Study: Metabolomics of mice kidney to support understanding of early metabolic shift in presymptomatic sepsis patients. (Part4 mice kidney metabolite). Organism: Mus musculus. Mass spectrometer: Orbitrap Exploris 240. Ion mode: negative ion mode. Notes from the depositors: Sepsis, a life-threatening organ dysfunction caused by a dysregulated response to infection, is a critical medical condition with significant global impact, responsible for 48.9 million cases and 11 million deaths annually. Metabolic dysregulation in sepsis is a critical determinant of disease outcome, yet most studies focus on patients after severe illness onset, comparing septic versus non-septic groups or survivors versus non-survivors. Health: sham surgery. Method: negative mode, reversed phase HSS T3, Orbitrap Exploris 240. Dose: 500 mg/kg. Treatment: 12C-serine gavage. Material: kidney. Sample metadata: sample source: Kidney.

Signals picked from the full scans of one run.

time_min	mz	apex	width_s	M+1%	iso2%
6.25	436.134	4.7e4	3	-	-
6.26	605.258	1.5e5	3	-	-
6.26	273.007	1.1e5	3	-	-
6.26	503.197	8.2e4	3	-	-
6.26	221.842	7.7e4	17	-	-
6.26	425.181	6.3e4	3	-	-
6.28	429.235	9.7e4	3	-	-
6.28	207.837	8.9e4	7	-	-
6.28	759.890	5.4e4	2	-	-
6.29	261.088	3.3e5	3	-	-
6.29	245.012	1.8e5	3	-	-
6.29	753.474	1.5e5	3	-	-
6.29	500.309	1.2e5	3	-	-
6.29	803.893	5.7e4	3	57	-
6.29	827.400	5.5e4	4	-	-
6.30	273.146	1.9e5	3	-	-
6.30	311.943	1.2e5	3	-	-
6.30	372.214	7.6e4	2	-	-
6.30	401.204	7.6e4	3	-	-
6.30	301.914	7.2e4	2	-	-
6.30	358.198	5.9e4	2	-	-
6.30	344.219	5.9e4	2	-	-
6.30	303.913	4.9e4	8	-	-
6.31	778.927	2.8e5	3	89	-
6.31	748.359	1.7e5	3	69	-
6.31	158.082	1.6e5	3	-	-
6.31	300.193	8.8e4	3	-	-
6.31	369.178	7.4e4	3	-	-
6.32	297.143	3.2e5	3	-	-
6.32	343.148	3.1e5	3	-	-
6.32	319.052	2.7e5	3	-	-
6.32	328.073	2.5e5	3	-	-
6.32	355.028	2.2e5	3	-	-
6.32	407.193	2.1e5	3	-	-
6.32	733.847	1.9e5	3	62	-
6.32	331.081	1.8e5	3	-	-
6.32	372.083	1.8e5	3	-	-
6.32	345.125	1.6e5	3	-	-
6.32	357.025	1.4e5	3	-	-
6.32	365.131	1.4e5	3	-	-
6.32	387.055	1.3e5	3	-	-
6.32	397.068	1.3e5	3	-	-
6.32	370.084	1.3e5	3	-	-
6.32	442.066	1.2e5	3	-	-
6.32	318.044	1.1e5	3	-	-
6.32	377.027	1.1e5	3	-	-
6.32	362.054	1.1e5	3	-	-
6.32	321.049	9.4e4	3	-	-
6.32	265.133	8.1e4	3	-	-
6.32	358.083	7.9e4	3	-	-
6.32	432.037	7.4e4	3	-	-
6.32	515.236	7.3e4	5	-	-
6.32	314.133	7.3e4	3	-	-
6.32	403.219	7.0e4	3	-	-
6.32	378.035	7.0e4	3	-	-
6.32	333.077	6.7e4	3	-	-
6.32	185.166	6.7e4	2	-	-
6.32	203.087	6.3e4	3	-	-
6.32	252.088	5.1e4	3	-	-
6.33	293.151	3.1e5	3	-	-
6.33	220.065	2.6e5	3	-	-
6.33	458.298	1.3e5	2	-	-
6.33	357.251	1.3e5	3	-	-
6.33	769.412	6.3e4	3	88	-
6.33	480.207	6.2e4	3	-	-
6.33	500.285	5.7e4	3	-	-
6.33	316.151	5.5e4	2	-	-
6.34	492.197	9.3e4	3	-	-
6.34	419.193	4.8e4	3	-	-
6.35	290.115	2.1e5	2	-	-
6.35	652.840	1.5e5	3	33	-
6.35	676.324	1.4e5	2	-	-
6.35	121.029	1.1e5	5	-	-
6.35	862.868	8.2e4	3	-	-
6.35	243.890	6.4e4	17	-	-
6.35	380.182	5.8e4	3	-	-
6.36	819.429	3.2e5	3	87	-
6.36	779.377	2.3e5	3	75	-
6.36	165.019	2.2e5	5	11	-
6.36	625.819	1.9e5	3	70	-
6.36	458.226	1.4e5	3	-	-
6.36	724.879	1.2e5	3	78	-
6.36	910.464	7.0e4	3	-	-
6.38	317.126	1.6e5	3	-	-
6.38	485.223	1.2e5	3	-	-
6.38	408.062	1.2e5	2	-	-
6.38	398.034	9.4e4	2	-	-
6.38	407.207	9.0e4	4	-	-
6.38	260.150	7.8e4	3	-	-
6.38	969.465	6.2e4	3	-	-
6.38	138.056	5.4e4	3	-	-
6.38	259.130	4.6e4	3	-	-
6.39	447.224	1.6e5	3	-	-
6.39	331.141	1.2e5	3	-	-
6.39	327.135	1.2e5	3	-	-
6.39	561.217	1.1e5	2	-	-
6.39	260.104	9.7e4	3	-	-
6.39	478.181	7.6e4	3	-	-
6.39	350.172	4.7e4	3	-	-
6.40	364.188	3.1e5	3	-	-
6.40	444.197	1.3e5	3	-	-
6.40	401.204	1.3e5	3	26	-
6.40	366.180	7.9e4	3	-	-
6.40	473.186	4.8e4	3	-	-
6.41	619.274	3.3e5	3	28	-
6.41	274.120	1.8e5	3	-	-
6.41	344.219	8.6e4	4	-	-
6.42	602.266	3.1e5	3	-	-
6.42	524.249	2.5e5	3	28	-
6.42	304.130	2.1e5	3	-	-
6.42	391.115	1.5e5	3	-	-
6.42	488.273	1.3e5	3	-	-
6.42	551.269	1.1e5	3	-	-
6.42	277.123	1.0e5	3	-	-
6.42	300.193	9.6e4	4	-	-
6.42	547.256	9.5e4	3	-	-
6.42	556.260	9.4e4	3	-	-
6.42	592.303	7.8e4	3	57	-
6.42	92.920	7.0e4	69	-	-
6.42	534.278	7.0e4	3	-	-
6.42	358.198	6.7e4	3	-	-
6.42	334.177	5.8e4	4	-	-
6.42	414.186	5.7e4	3	-	-
6.43	201.058	6.1e4	3	-	-
6.43	428.195	5.8e4	4	-	-
6.43	115.040	5.4e4	3	-	-
6.43	519.208	4.8e4	3	-	-
6.43	336.170	4.7e4	4	-	-
6.44	360.177	8.5e4	3	-	-
6.44	382.175	8.3e4	5	-	-
6.44	778.932	7.7e4	3	69	-
6.44	527.320	7.5e4	3	-	-
6.44	407.143	7.4e4	3	-	-
6.44	955.964	6.6e4	3	102	-
6.45	356.984	2.9e5	3	-	-
6.45	358.981	2.1e5	3	-	-
6.45	270.093	1.7e5	3	-	-
6.45	158.082	1.2e5	3	-	-
6.45	460.191	1.1e5	5	-	-
6.45	438.073	8.8e4	3	-	-
6.45	765.932	6.8e4	3	-	-
6.45	428.044	6.6e4	3	-	-
6.45	390.019	6.1e4	3	-	-
6.45	346.198	4.9e4	5	-	-
6.46	321.007	2.3e5	3	-	-
6.46	332.125	1.6e5	3	-	-
6.46	278.125	1.3e5	3	-	-
6.46	213.964	1.3e5	3	-	-
6.46	346.112	8.6e4	3	-	-
6.46	330.203	6.9e4	3	-	-
6.46	543.279	5.4e4	3	-	-
6.48	534.294	1.5e5	3	-	-
6.48	314.209	1.4e5	3	-	-
6.48	390.134	1.1e5	3	-	-
6.48	848.417	9.4e4	3	76	-
6.48	417.229	7.3e4	2	-	-
6.48	167.035	5.3e4	3	-	-
6.48	504.127	4.9e4	3	-	-
6.48	480.160	4.7e4	4	-	-
6.48	829.924	4.7e4	3	-	-
6.49	378.065	3.5e5	3	-	-
6.49	586.270	2.7e5	3	-	-
6.49	332.165	2.1e5	3	19	-
6.49	508.255	1.5e5	3	-	-
6.49	898.500	1.4e5	3	59	-
6.49	368.036	1.2e5	3	-	-
6.49	357.214	1.1e5	3	-	-
6.49	380.062	9.6e4	3	-	-
6.49	311.159	8.7e4	3	-	-
6.49	343.096	8.3e4	3	-	-
6.49	535.274	7.9e4	3	-	-
6.49	370.033	7.2e4	3	-	-
6.49	891.479	6.2e4	3	-	-
6.49	472.278	5.1e4	3	-	-
6.50	428.251	6.9e4	3	-	-
6.50	446.158	6.3e4	5	-	-
6.50	375.170	5.6e4	3	-	-
6.51	406.050	3.4e5	3	-	-
6.51	396.021	2.3e5	3	-	-
6.51	375.120	2.1e5	3	-	-
6.51	644.305	2.1e5	3	45	-
6.51	506.286	1.6e5	3	-	-
6.51	470.310	1.5e5	3	-	-
6.51	584.303	1.1e5	3	-	-
6.51	681.840	1.0e5	2	77	-
6.51	271.166	9.1e4	3	-	-
6.51	860.493	4.7e4	3	-	-
6.52	525.276	2.8e5	3	-	-
6.52	499.239	2.7e5	5	23	-
6.52	151.040	2.0e5	3	-	-
6.52	421.223	1.3e5	5	-	-
6.52	649.393	1.1e5	3	-	-
6.52	318.110	8.7e4	3	-	-
6.52	448.241	7.1e4	5	-	-
6.52	257.049	5.4e4	3	-	-
6.52	157.051	4.8e4	3	-	-
6.53	377.133	2.7e5	3	-	-
6.53	385.246	2.4e5	5	23	-
6.53	388.005	1.9e5	3	-	-
6.53	331.128	1.8e5	3	-	-
